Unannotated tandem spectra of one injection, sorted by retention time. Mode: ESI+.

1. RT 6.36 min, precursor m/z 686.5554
# ProductMz | RelativeIntensity
149.0237 | 24
167.0341 | 6
185.0841 | 3
205.0845 | 9
279.1589 | 34
391.2851 | 100
408.3064 | 4
413.2885 | 12
427.3110 | 5
441.3193 | 11
523.4749 | 45
537.4745 | 2
686.5587 | 48

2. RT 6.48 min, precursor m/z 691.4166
# ProductMz | RelativeIntensity
301.1411 | 29
413.2661 | 100
691.4197 | 37

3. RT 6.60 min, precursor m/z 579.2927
# ProductMz | RelativeIntensity
301.1399 | 100
579.2936 | 21

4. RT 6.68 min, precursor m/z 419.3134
# ProductMz | RelativeIntensity
59.0628 | 1
71.0898 | 14
85.0966 | 3
85.1030 | 6
88.1107 | 2
127.1446 | 7
127.1495 | 1
149.0243 | 40
167.0361 | 7
275.1594 | 11
293.1709 | 5
293.1781 | 6
301.1379 | 4
358.9650 | 5
378.1220 | 3
384.2962 | 10
400.9778 | 4
402.3200 | 5
419.3098 | 100

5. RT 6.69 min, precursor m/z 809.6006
# ProductMz | RelativeIntensity
451.2237 | 8
452.2001 | 3
579.5328 | 65
579.5679 | 7
698.3221 | 3
721.4695 | 11
722.4196 | 3
722.4792 | 100
722.5082 | 18
768.4114 | 5
774.5093 | 3
792.5626 | 12
792.5999 | 7
809.5916 | 13

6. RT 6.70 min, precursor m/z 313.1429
# ProductMz | RelativeIntensity
91.0554 | 69
121.0346 | 4
149.0229 | 100
205.0833 | 35
239.0772 | 5
253.0193 | 4
253.1383 | 2
281.2429 | 4
296.2026 | 3
313.1401 | 35

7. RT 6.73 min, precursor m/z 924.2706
# ProductMz | RelativeIntensity
147.0665 | 1
207.0332 | 1
223.0692 | 2
266.9966 | 2
281.0496 | 5
297.0833 | 1
341.0178 | 5
341.0381 | 1
355.0706 | 15
371.0999 | 22
415.0386 | 2
429.0897 | 14
445.1198 | 13
503.1082 | 2
519.1209 | 1
519.1410 | 2
577.1136 | 2
873.1932 | 1
889.2189 | 5
889.2468 | 6
889.2761 | 1
924.2699 | 100

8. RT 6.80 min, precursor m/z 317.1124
# ProductMz | RelativeIntensity
59.0623 | 2
88.1145 | 2
98.9770 | 2
128.9550 | 4
174.1481 | 1
238.9139 | 2
256.9675 | 26
257.0418 | 3
257.1097 | 1
257.2647 | 1
274.9624 | 1
282.2406 | 2
298.8939 | 1
299.1636 | 1
299.2026 | 2
300.2986 | 1
317.1147 | 100

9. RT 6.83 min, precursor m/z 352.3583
# ProductMz | RelativeIntensity
74.0980 | 45
86.0960 | 1
279.0945 | 2
352.3566 | 100

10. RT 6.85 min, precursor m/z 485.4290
# ProductMz | RelativeIntensity
59.0637 | 33
207.0611 | 2
228.2345 | 3
229.2359 | 4
229.2421 | 1
256.2609 | 3
284.2628 | 7
301.1335 | 1
365.1520 | 1
381.0073 | 1
383.1189 | 8
427.3270 | 1
450.4687 | 1
468.3978 | 7
476.8430 | 3
483.9162 | 2
485.4294 | 100

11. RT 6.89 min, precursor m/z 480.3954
# ProductMz | RelativeIntensity
88.1129 | 61
89.0780 | 2
89.1156 | 22
149.0241 | 2
167.9955 | 16
169.9898 | 1
210.1072 | 2
281.0474 | 5
434.2307 | 2
462.2489 | 7
463.3621 | 4
480.3963 | 100

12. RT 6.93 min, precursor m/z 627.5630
# ProductMz | RelativeIntensity
59.0627 | 9
102.1287 | 1
277.2143 | 5
278.2244 | 2
295.2204 | 4
301.1511 | 3
309.2393 | 6
310.2411 | 1
310.2545 | 2
328.2574 | 1
413.2851 | 6
515.2213 | 3
609.5613 | 1
610.4980 | 13
627.5634 | 100

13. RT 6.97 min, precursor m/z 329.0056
# ProductMz | RelativeIntensity
59.0620 | 10
80.9745 | 5
98.9846 | 96
107.0892 | 3
174.9929 | 30
176.9889 | 30
199.8967 | 2
221.1155 | 2
245.1581 | 2
250.9983 | 17
252.9973 | 44
255.1200 | 7
268.9474 | 5
269.1939 | 11
271.1822 | 3
287.9619 | 3
294.2108 | 9
311.1898 | 3
312.2949 | 5
312.3265 | 11
329.0070 | 100

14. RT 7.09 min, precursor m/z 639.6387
# ProductMz | RelativeIntensity
88.1132 | 30
264.2685 | 7
282.2791 | 1
516.5112 | 2
534.5245 | 21
552.5323 | 10
639.6384 | 100

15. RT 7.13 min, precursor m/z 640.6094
# ProductMz | RelativeIntensity
88.1132 | 90
89.1158 | 16
247.2452 | 3
252.2691 | 5
264.2663 | 42
265.2709 | 14
282.2836 | 18
516.5381 | 6
517.5218 | 5
534.5242 | 100
535.5212 | 76
552.4952 | 3
552.5329 | 52
553.5245 | 12
553.5440 | 24
558.5408 | 12
574.5252 | 7
574.5518 | 3

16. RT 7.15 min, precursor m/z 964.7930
# ProductMz | RelativeIntensity
413.2647 | 18
574.5142 | 100
964.7919 | 68

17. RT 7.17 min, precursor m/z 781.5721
# ProductMz | RelativeIntensity
433.2734 | 1
492.2727 | 1
492.3448 | 17
493.3466 | 1
511.3387 | 1
579.5201 | 1
579.5425 | 2
579.5764 | 1
646.4474 | 5
646.9379 | 1
654.2847 | 1
722.5744 | 1
781.5706 | 100

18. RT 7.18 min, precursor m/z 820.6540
# ProductMz | RelativeIntensity
184.0732 | 11
762.6005 | 100
820.6539 | 23

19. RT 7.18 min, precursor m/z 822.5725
# ProductMz | RelativeIntensity
184.0733 | 7
763.6041 | 15
764.6060 | 100
784.5857 | 4
822.5627 | 2

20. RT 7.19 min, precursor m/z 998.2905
# ProductMz | RelativeIntensity
221.0865 | 1
223.0615 | 1
266.9977 | 1
281.0515 | 4
297.0810 | 1
341.0183 | 4
355.0709 | 14
371.1010 | 16
415.0428 | 1
429.0882 | 12
445.1201 | 10
503.1084 | 6
519.1373 | 2
577.1210 | 1
593.1570 | 1
725.1490 | 1
741.1881 | 1
963.2526 | 9
998.2897 | 100

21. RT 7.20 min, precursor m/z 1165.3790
# ProductMz | RelativeIntensity
601.5096 | 3
725.5051 | 8
784.5794 | 100
785.5898 | 8
1165.3801 | 90

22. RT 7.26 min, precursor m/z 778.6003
# ProductMz | RelativeIntensity
59.0634 | 1
579.5345 | 50
720.5536 | 30
743.6122 | 1
778.6055 | 100

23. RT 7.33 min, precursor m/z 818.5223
# ProductMz | RelativeIntensity
445.1983 | 4
488.2474 | 3
715.4562 | 15
758.4979 | 100
776.5115 | 3
818.5217 | 47

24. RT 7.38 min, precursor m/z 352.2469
# ProductMz | RelativeIntensity
59.0611 | 2
74.0981 | 100
86.0942 | 3
88.1147 | 4
279.0969 | 7
352.2486 | 68

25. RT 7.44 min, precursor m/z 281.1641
# ProductMz | RelativeIntensity
93.0344 | 2
121.0330 | 3
122.0311 | 3
123.0334 | 4
149.0238 | 51
150.0266 | 61
151.0282 | 100
205.0847 | 4
206.0892 | 9
207.0924 | 18
281.1681 | 25

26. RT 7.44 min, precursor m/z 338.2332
# ProductMz | RelativeIntensity
59.0630 | 100
60.0672 | 15
60.0816 | 14
60.0883 | 10
83.0897 | 3
128.1032 | 5
256.2684 | 6
280.0963 | 6
280.1070 | 6
303.2284 | 2
303.2918 | 8
321.2091 | 8

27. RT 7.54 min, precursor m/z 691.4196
# ProductMz | RelativeIntensity
301.1409 | 32
413.2658 | 100
691.4171 | 42

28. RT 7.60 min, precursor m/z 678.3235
# ProductMz | RelativeIntensity
89.0622 | 4
247.2022 | 6
580.5393 | 100
661.4139 | 3
661.4572 | 28

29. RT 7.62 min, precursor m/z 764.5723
# ProductMz | RelativeIntensity
101.1086 | 1
102.1286 | 13
184.0714 | 1
495.2640 | 1
551.3328 | 1
579.5334 | 22
607.3881 | 2
663.4521 | 6
762.1379 | 1
764.5738 | 100

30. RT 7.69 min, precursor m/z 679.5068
# ProductMz | RelativeIntensity
89.0580 | 3
247.1993 | 2
310.2736 | 3
413.2480 | 4
495.2514 | 2
495.2737 | 7
511.2342 | 5
551.3358 | 13
562.5386 | 8
579.5333 | 8
581.5402 | 48
601.5281 | 5
607.3964 | 18
662.4462 | 13
663.4518 | 100

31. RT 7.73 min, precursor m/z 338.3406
# ProductMz | RelativeIntensity
59.0628 | 100
60.0658 | 15
60.0828 | 16
88.1141 | 3
95.0849 | 3
149.0247 | 4
256.2693 | 4
277.9447 | 4
279.0847 | 3
279.1307 | 4
280.1062 | 4
296.9749 | 2
303.3080 | 4
321.1962 | 5
321.2442 | 4
321.3180 | 9
338.3449 | 68

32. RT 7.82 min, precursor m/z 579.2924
# ProductMz | RelativeIntensity
301.1413 | 100
579.2919 | 21

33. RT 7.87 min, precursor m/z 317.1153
# ProductMz | RelativeIntensity
59.0664 | 3
86.0952 | 2
88.1139 | 1
98.9791 | 9
256.9719 | 24
282.2400 | 3
282.2708 | 3
317.1154 | 100

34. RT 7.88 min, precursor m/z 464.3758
# ProductMz | RelativeIntensity
74.0972 | 44
447.1284 | 13
464.3689 | 100

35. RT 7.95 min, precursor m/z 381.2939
# ProductMz | RelativeIntensity
60.0826 | 4
102.1285 | 100
103.0875 | 5
103.1315 | 35
149.0281 | 3
205.0828 | 3
260.9556 | 5
381.2938 | 90

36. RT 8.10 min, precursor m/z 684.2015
# ProductMz | RelativeIntensity
147.0645 | 1
207.0305 | 2
221.0846 | 3
266.9998 | 2
281.0527 | 2
295.1024 | 1
341.0182 | 13
355.0709 | 7
400.9850 | 1
411.3059 | 1
425.3323 | 1
429.0871 | 21
445.1287 | 1
475.0050 | 1
489.0629 | 1
537.4788 | 1
580.5318 | 2
624.2848 | 1
667.4669 | 5
684.2031 | 100

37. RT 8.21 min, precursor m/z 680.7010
# ProductMz | RelativeIntensity
439.2062 | 4
495.2648 | 18
551.3246 | 22
607.3915 | 30
663.4537 | 100
680.7013 | 6

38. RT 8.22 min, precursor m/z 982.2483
# ProductMz | RelativeIntensity
223.0587 | 1
266.9999 | 1
281.0512 | 2
297.0801 | 1
341.0179 | 4
355.0702 | 11
371.1021 | 16
429.0877 | 6
445.1179 | 10
503.1133 | 1
519.1406 | 2
521.1162 | 1
922.4066 | 1
943.3855 | 1
982.2606 | 100

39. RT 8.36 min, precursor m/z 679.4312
# ProductMz | RelativeIntensity
291.2394 | 2
399.1230 | 6
455.1680 | 6
455.1958 | 2
511.2426 | 69
557.8085 | 3
567.3087 | 28
567.3602 | 3
579.5422 | 10
581.5408 | 22
620.5390 | 3
623.3636 | 37
662.4343 | 2
662.4643 | 4
663.4419 | 2
679.4301 | 100

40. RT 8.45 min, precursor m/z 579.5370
# ProductMz | RelativeIntensity
301.1411 | 100
579.5328 | 75

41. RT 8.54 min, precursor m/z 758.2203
# ProductMz | RelativeIntensity
147.0653 | 1
207.0317 | 1
221.0840 | 3
266.9967 | 1
281.0510 | 13
295.1021 | 1
326.9660 | 1
341.0182 | 6
355.0699 | 4
415.0358 | 4
429.0887 | 7
503.1081 | 10
741.1996 | 1
758.2224 | 100

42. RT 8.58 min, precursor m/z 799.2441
# ProductMz | RelativeIntensity
59.0620 | 5
149.0226 | 4
150.0277 | 1
167.0289 | 1
261.1594 | 1
279.1574 | 2
280.1577 | 1
391.2858 | 18
392.2888 | 19
737.4177 | 1
737.4413 | 3
738.9152 | 1
738.9554 | 1
799.2494 | 100

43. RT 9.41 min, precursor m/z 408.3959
# ProductMz | RelativeIntensity
71.0875 | 2
113.1320 | 3
149.0229 | 100
167.0336 | 15
261.1448 | 4
279.1588 | 12
391.2857 | 67

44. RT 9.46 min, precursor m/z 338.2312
# ProductMz | RelativeIntensity
59.0629 | 100
60.0649 | 20
60.0828 | 25
69.0691 | 2
88.1132 | 4
149.0241 | 9
205.0859 | 3
219.0405 | 2
256.2630 | 2
277.9652 | 3
279.0619 | 4
279.0934 | 2
279.1605 | 8
303.3029 | 6
321.3135 | 5

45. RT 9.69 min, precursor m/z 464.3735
# ProductMz | RelativeIntensity
74.0978 | 59
88.1118 | 2
102.1308 | 1
125.0464 | 1
149.0197 | 2
207.0378 | 2
341.0521 | 3
343.0053 | 2
343.0276 | 2
404.1873 | 2
423.1869 | 2
429.0889 | 2
429.2578 | 1
431.0899 | 3
447.1010 | 2
447.1325 | 3
447.2400 | 2
464.3725 | 100

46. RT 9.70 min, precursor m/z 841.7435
# ProductMz | RelativeIntensity
355.0570 | 7
355.0682 | 9
371.0974 | 7
429.0946 | 19
451.3117 | 8
495.4956 | 7
580.5501 | 7
737.4520 | 100
739.4650 | 8
763.4832 | 13
764.5049 | 67
764.5411 | 15
776.5381 | 84
781.4500 | 11
781.5023 | 32
781.8152 | 13
783.5900 | 19
794.5280 | 17
794.5599 | 32
805.4348 | 11
806.5912 | 17
841.7527 | 69

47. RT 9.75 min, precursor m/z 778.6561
# ProductMz | RelativeIntensity
193.0154 | 4
221.0478 | 14
237.0431 | 4
461.2941 | 8
473.3333 | 25
489.3282 | 3
491.3425 | 4
725.6083 | 6
731.5804 | 2
743.6213 | 100
761.6348 | 18
778.6591 | 98

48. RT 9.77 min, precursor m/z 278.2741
# ProductMz | RelativeIntensity
98.9755 | 10
121.0275 | 3
149.0232 | 100
158.0125 | 22
205.0858 | 27
218.0352 | 2
218.0696 | 4

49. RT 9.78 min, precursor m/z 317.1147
# ProductMz | RelativeIntensity
80.9527 | 1
88.1118 | 1
89.1165 | 1
98.9750 | 3
102.1254 | 1
128.9554 | 2
154.9281 | 1
159.0137 | 1
185.1021 | 1
210.9900 | 2
214.9646 | 1
256.8827 | 1
256.9657 | 20
257.0370 | 1
257.1320 | 1
257.9543 | 1
274.9726 | 1
282.2451 | 1
298.8954 | 3
299.1730 | 2
300.2494 | 1
317.1165 | 100

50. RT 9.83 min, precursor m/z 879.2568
# ProductMz | RelativeIntensity
207.0297 | 4
223.0642 | 8
266.9974 | 9
281.0510 | 22
282.0482 | 4
297.0812 | 8
341.0198 | 14
342.0187 | 4
355.0696 | 51
356.0739 | 17
357.0672 | 9
371.1022 | 42
372.1009 | 12
373.0984 | 7
429.0879 | 19
430.0881 | 9
445.1180 | 19
446.1135 | 8
447.1261 | 3
503.1066 | 6
819.4465 | 30
879.2529 | 100

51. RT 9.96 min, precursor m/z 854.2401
# ProductMz | RelativeIntensity
548.7703 | 4
549.7797 | 34
550.7820 | 5
581.8373 | 1
612.8823 | 2
613.8899 | 20
614.8994 | 2
854.2369 | 100

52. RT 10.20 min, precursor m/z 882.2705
# ProductMz | RelativeIntensity
576.8027 | 1
577.8102 | 13
578.8168 | 13
579.8229 | 10
580.8297 | 6
581.8355 | 3
608.8561 | 1
609.8652 | 7
610.8729 | 8
611.8779 | 5
612.8842 | 3
613.8893 | 1
882.2703 | 100

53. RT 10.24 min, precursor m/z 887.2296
# ProductMz | RelativeIntensity
580.8295 | 3
581.8340 | 50
582.8389 | 100
583.8436 | 7
613.8926 | 23
614.8928 | 50
615.8954 | 3
721.4800 | 3
827.4637 | 3

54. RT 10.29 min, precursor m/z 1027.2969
# ProductMz | RelativeIntensity
223.0660 | 3
267.0004 | 4
281.0520 | 10
282.0524 | 3
341.0182 | 9
342.0174 | 3
355.0695 | 32
356.0710 | 9
357.0673 | 5
371.1023 | 29
372.0999 | 7
373.0974 | 4
429.0906 | 17
430.0797 | 2
431.0819 | 5
445.1219 | 15
446.1181 | 5
447.1180 | 4
519.1315 | 3
907.2756 | 4
907.3029 | 2
1027.2874 | 100

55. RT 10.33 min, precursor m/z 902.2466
# ProductMz | RelativeIntensity
596.8575 | 8
597.8635 | 100
598.8676 | 8
612.8860 | 4
613.8911 | 55
614.8946 | 4
902.2385 | 8

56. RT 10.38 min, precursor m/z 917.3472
# ProductMz | RelativeIntensity
610.9303 | 1
611.8792 | 16
612.8840 | 70
613.8905 | 54
614.8959 | 12
914.4184 | 3
917.3438 | 100

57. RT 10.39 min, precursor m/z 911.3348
# ProductMz | RelativeIntensity
605.8414 | 6
606.8467 | 81
607.8542 | 100
608.8603 | 89
609.8657 | 70
610.8713 | 56
611.8780 | 43
612.8833 | 24
613.8906 | 9

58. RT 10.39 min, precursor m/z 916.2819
# ProductMz | RelativeIntensity
609.8685 | 2
610.8737 | 26
611.8778 | 100
612.8842 | 97
613.8903 | 64
614.8958 | 13
913.4158 | 4

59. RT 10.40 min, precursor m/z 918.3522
# ProductMz | RelativeIntensity
611.9075 | 6
612.8837 | 34
613.8893 | 100
614.8973 | 34
615.5215 | 6
615.8942 | 9
915.4218 | 5
918.3491 | 89

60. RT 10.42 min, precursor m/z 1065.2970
# ProductMz | RelativeIntensity
355.0720 | 3
357.0652 | 2
371.1006 | 7
372.1002 | 2
429.0909 | 2
445.1258 | 3
613.8882 | 4
691.8474 | 3
907.3256 | 2
917.3522 | 5
919.2692 | 2
920.2593 | 2
921.2735 | 2
921.3013 | 3
922.3026 | 24
923.3108 | 25
1005.1888 | 2
1005.2059 | 3
1005.2751 | 6
1024.2410 | 2
1024.2782 | 3
1065.3021 | 100

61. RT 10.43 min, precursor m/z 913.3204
# ProductMz | RelativeIntensity
607.8529 | 4
608.8600 | 35
609.8667 | 41
610.8726 | 35
611.8789 | 24
612.8858 | 16
613.8904 | 7
614.8950 | 1
910.4080 | 1
913.3199 | 100

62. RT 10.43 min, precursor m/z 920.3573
# ProductMz | RelativeIntensity
612.8813 | 4
613.8920 | 42
614.8958 | 91
615.8984 | 100
616.9020 | 7
917.4062 | 3

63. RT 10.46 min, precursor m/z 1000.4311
# ProductMz | RelativeIntensity
100.1132 | 2
102.1291 | 4
103.0866 | 1
611.8776 | 1
613.8882 | 2
613.9143 | 1
614.8811 | 1
614.9108 | 2
863.6140 | 1
893.6208 | 1
915.2692 | 3
918.2751 | 17
918.3541 | 1
919.2568 | 1
939.2438 | 1
940.2866 | 1
965.6683 | 2
965.7209 | 1
1000.4339 | 100

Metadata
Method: reversed-phase LC-MS QTOF positive mode
Run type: standard
Material: lipid standards
Title: Metabolomics Workbench ST000744 - GNPS - Metabolomics of intensive weight management clinic (IWMC) weight loss
Tags: Metabolomics Workbench, ST000744, MS analysis
